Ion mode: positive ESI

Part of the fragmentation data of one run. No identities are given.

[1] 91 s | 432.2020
97.080 31
103.058 15
107.053 7
118.070 32
144.085 12
146.065 44
147.067 5
188.078 8
245.136 100
246.138 13

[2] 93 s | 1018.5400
136.082 40
198.228 100
199.080 16
275.110 19
278.124 20
299.278 27
323.281 16
350.289 19
354.286 18
506.342 23

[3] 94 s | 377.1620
79.058 6
87.030 11
97.080 44
103.059 32
107.053 9
131.054 10
133.037 42
245.136 100
246.141 12
377.163 12

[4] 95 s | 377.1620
79.059 7
87.031 12
97.080 47
103.059 28
107.054 12
133.037 35
199.132 4
245.136 100
246.139 14
377.164 7

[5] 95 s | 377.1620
87.030 11
97.080 41
103.058 28
107.054 11
131.055 7
133.036 28
199.125 7
245.136 100
246.139 9
377.162 11

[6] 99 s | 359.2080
79.058 14
97.080 73
103.058 61
107.054 20
109.080 15
153.071 11
211.151 100
212.153 12
245.136 28
359.206 77

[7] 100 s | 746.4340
70.069 32
84.049 45
86.100 18
102.059 28
115.091 100
136.080 86
226.124 76
247.117 18
249.167 18
282.286 16

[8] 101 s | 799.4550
84.048 58
102.060 69
115.089 23
136.079 38
140.112 70
154.130 20
185.134 100
226.126 19
790.955 21
799.448 19

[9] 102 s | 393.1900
79.058 11
97.080 48
103.058 70
107.053 22
109.081 10
131.054 15
153.071 11
245.136 100
246.138 14
393.191 63

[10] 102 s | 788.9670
70.068 23
84.049 12
115.090 35
136.080 38
140.112 44
154.129 12
185.135 100
199.151 25
226.126 36
296.167 11

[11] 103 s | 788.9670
70.069 29
86.100 10
115.091 27
136.080 40
140.111 44
154.128 10
185.134 100
186.140 12
199.150 17
226.126 31

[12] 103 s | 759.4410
70.069 21
84.047 11
102.058 8
115.091 20
136.081 34
140.113 40
185.134 100
186.136 10
226.126 23
534.402 12

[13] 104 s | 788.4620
70.069 23
84.049 8
102.058 8
115.092 27
136.081 26
140.112 55
185.134 100
186.140 10
226.126 32
564.411 9

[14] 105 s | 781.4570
70.069 14
84.047 7
102.058 7
115.092 19
136.081 33
140.111 46
185.134 100
226.126 20
247.115 7
296.170 9

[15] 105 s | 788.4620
70.068 32
84.050 12
115.092 28
136.081 29
140.113 52
185.134 100
198.127 13
226.122 40
564.414 13
745.495 12

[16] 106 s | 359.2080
79.057 12
97.080 61
103.058 49
107.053 17
109.081 12
153.071 10
211.151 100
212.155 11
245.136 26
359.206 81

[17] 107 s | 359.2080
79.058 10
97.080 61
103.059 48
107.054 17
109.081 12
131.054 9
153.071 10
211.151 100
245.136 21
359.207 81

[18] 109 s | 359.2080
79.058 13
97.080 75
103.059 61
107.054 19
109.081 17
131.054 14
153.070 12
211.151 100
245.137 30
359.207 92

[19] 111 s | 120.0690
77.042 100
78.039 11
81.073 5
82.056 4
91.056 22
92.064 5
93.061 6
93.074 15
103.059 37
117.061 5

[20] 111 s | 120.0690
77.041 100
78.040 9
79.058 6
81.046 22
91.051 8
91.057 33
93.067 5
94.054 4
102.050 15
103.060 57

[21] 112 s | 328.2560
74.064 100
79.059 11
81.072 16
84.048 20
93.073 25
95.090 25
102.058 82
120.070 56
209.881 54
227.889 31

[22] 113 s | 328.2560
74.064 100
79.057 17
84.050 17
91.057 17
93.073 17
95.090 23
102.059 80
120.071 75
209.880 71
227.889 49

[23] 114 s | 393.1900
79.058 11
97.080 40
103.059 56
107.054 16
109.078 8
131.054 11
153.072 12
245.136 100
246.141 14
393.192 63

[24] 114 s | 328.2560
74.064 62
79.056 13
81.073 12
93.074 14
95.090 21
102.060 42
120.069 27
209.880 100
210.880 14
227.891 37

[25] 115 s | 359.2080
97.080 63
103.059 50
107.054 19
109.081 17
130.071 19
153.071 14
211.151 100
212.156 14
245.136 26
359.208 91

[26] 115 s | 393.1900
77.042 8
79.059 12
97.080 46
103.059 64
107.053 13
109.081 13
131.055 14
245.136 100
246.141 9
393.191 69

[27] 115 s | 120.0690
74.020 6
77.044 100
78.043 6
91.058 31
93.077 8
102.054 6
103.058 37
116.060 9

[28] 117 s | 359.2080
97.081 89
103.058 57
107.054 15
109.081 21
110.088 13
130.070 23
153.070 24
211.150 100
245.132 37
359.208 100

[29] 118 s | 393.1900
79.058 18
97.081 56
103.058 65
107.053 33
110.088 11
131.055 24
153.072 15
245.136 100
246.142 12
393.191 75

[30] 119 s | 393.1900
79.058 13
97.080 43
103.059 62
107.054 17
109.080 11
131.054 13
153.071 10
245.137 100
246.136 12
393.190 76

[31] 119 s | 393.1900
79.056 16
97.080 43
103.057 68
107.054 24
109.081 13
131.054 20
153.071 9
245.137 100
246.139 23
393.194 61

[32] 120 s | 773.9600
70.068 12
84.048 9
102.060 7
115.091 22
136.081 28
140.112 49
185.134 100
186.137 7
226.127 21
534.400 12

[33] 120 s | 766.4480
70.069 13
84.049 11
115.090 21
136.080 31
140.112 53
185.134 100
186.136 10
226.126 16
245.135 9
548.420 12

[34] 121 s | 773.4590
70.069 13
84.050 7
115.091 24
136.080 21
140.112 45
185.134 100
198.129 10
226.127 21
296.172 7
534.405 7

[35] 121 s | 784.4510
70.069 24
84.049 42
102.059 59
136.081 32
140.112 97
185.135 100
226.126 15
482.242 15
595.344 15
758.384 16

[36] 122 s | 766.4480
70.069 19
86.100 14
115.091 19
136.081 41
140.111 46
185.134 100
186.135 10
226.126 25
296.175 9
548.418 10

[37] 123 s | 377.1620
87.030 15
97.080 54
103.059 35
107.053 10
131.052 8
133.036 37
199.132 7
245.137 100
246.137 15
377.163 7

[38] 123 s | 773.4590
70.068 14
115.091 13
136.081 26
140.111 38
185.135 100
226.125 15
246.131 9
247.116 9
296.168 9
535.407 7

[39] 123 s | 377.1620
87.030 16
95.075 5
97.080 59
103.059 30
107.056 6
109.080 5
133.036 31
245.136 100
246.138 9
377.164 6

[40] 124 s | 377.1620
87.029 10
97.079 44
103.057 36
107.053 9
131.055 8
133.037 24
245.137 100
246.135 16
247.146 6
377.157 7

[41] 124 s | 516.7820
84.049 51
91.055 37
107.052 32
116.077 39
119.055 37
136.082 100
171.082 25
189.093 40
198.232 44
212.239 75

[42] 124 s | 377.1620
87.030 11
97.081 51
103.059 42
107.054 14
131.053 12
133.037 37
199.137 13
245.137 100
246.139 12
377.163 13

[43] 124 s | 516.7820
91.056 23
107.054 18
136.081 100
137.082 24
191.085 17
198.232 34
199.228 28
212.241 49
255.249 22
337.281 14

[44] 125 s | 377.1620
79.058 6
96.040 6
97.079 47
103.059 34
105.041 8
107.055 11
131.054 12
133.036 55
245.135 100
246.139 7

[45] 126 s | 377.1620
77.040 7
87.029 18
97.079 46
103.057 44
104.061 8
107.053 8
133.035 41
245.135 100
246.143 11
377.164 13

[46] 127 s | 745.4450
70.069 24
84.047 57
102.058 36
115.091 100
136.079 73
203.108 15
226.124 74
231.104 15
249.163 18
659.452 19

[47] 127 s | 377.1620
87.030 9
97.079 51
103.059 43
105.075 11
107.055 12
131.051 11
133.037 43
135.094 8
245.135 100
246.138 14

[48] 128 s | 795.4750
70.068 16
84.048 9
115.090 23
136.081 27
140.111 42
185.134 100
186.138 9
226.124 29
247.118 9
296.169 8

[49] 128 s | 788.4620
70.068 18
102.060 10
115.091 19
136.079 49
140.112 50
185.136 100
186.134 12
226.125 27
247.111 14
249.164 9

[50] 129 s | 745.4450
70.069 31
84.049 37
86.100 24
102.058 41
115.090 100
136.080 89
198.131 28
226.126 79
247.115 28
249.167 25

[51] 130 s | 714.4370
70.069 40
84.049 22
86.099 37
102.059 45
115.091 100
141.104 16
199.191 18
214.164 16
226.123 40
297.165 20

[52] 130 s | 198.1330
91.058 100
92.061 16
121.082 13
127.060 15
128.066 36
152.069 41
154.068 15
155.079 19
171.098 18
182.066 20

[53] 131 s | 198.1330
78.984 30
91.058 100
128.067 26
138.956 16
149.108 9
150.117 6
152.071 12
156.085 7
156.967 9
183.073 8

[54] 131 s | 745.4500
70.071 60
84.046 43
86.101 23
102.058 31
115.091 100
136.080 93
226.127 90
233.133 16
249.170 48
620.316 22

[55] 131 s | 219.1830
105.074 41
117.073 32
119.091 44
131.088 34
133.105 32
145.107 37
147.085 36
155.090 27
203.148 100
219.182 30

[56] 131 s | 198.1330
91.059 100
92.063 33
96.967 9
115.058 19
117.938 9
128.065 21
138.953 61
153.072 12
155.079 13
156.973 22

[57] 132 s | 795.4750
70.069 19
102.059 8
115.090 19
136.079 24
140.113 39
185.134 100
186.139 11
198.129 8
226.127 30
578.432 9

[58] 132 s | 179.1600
80.978 4
94.069 23
109.080 5
121.080 14
122.089 4
135.097 76
136.104 100
137.111 32
149.113 7
179.160 11

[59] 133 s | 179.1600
80.054 6
80.973 7
94.069 22
121.080 14
135.096 66
136.104 100
137.111 26
149.115 6
150.117 6
179.159 9

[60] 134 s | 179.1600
80.054 11
94.069 23
96.083 11
98.989 17
121.080 15
135.096 59
136.105 100
137.113 29
149.111 12
179.163 14
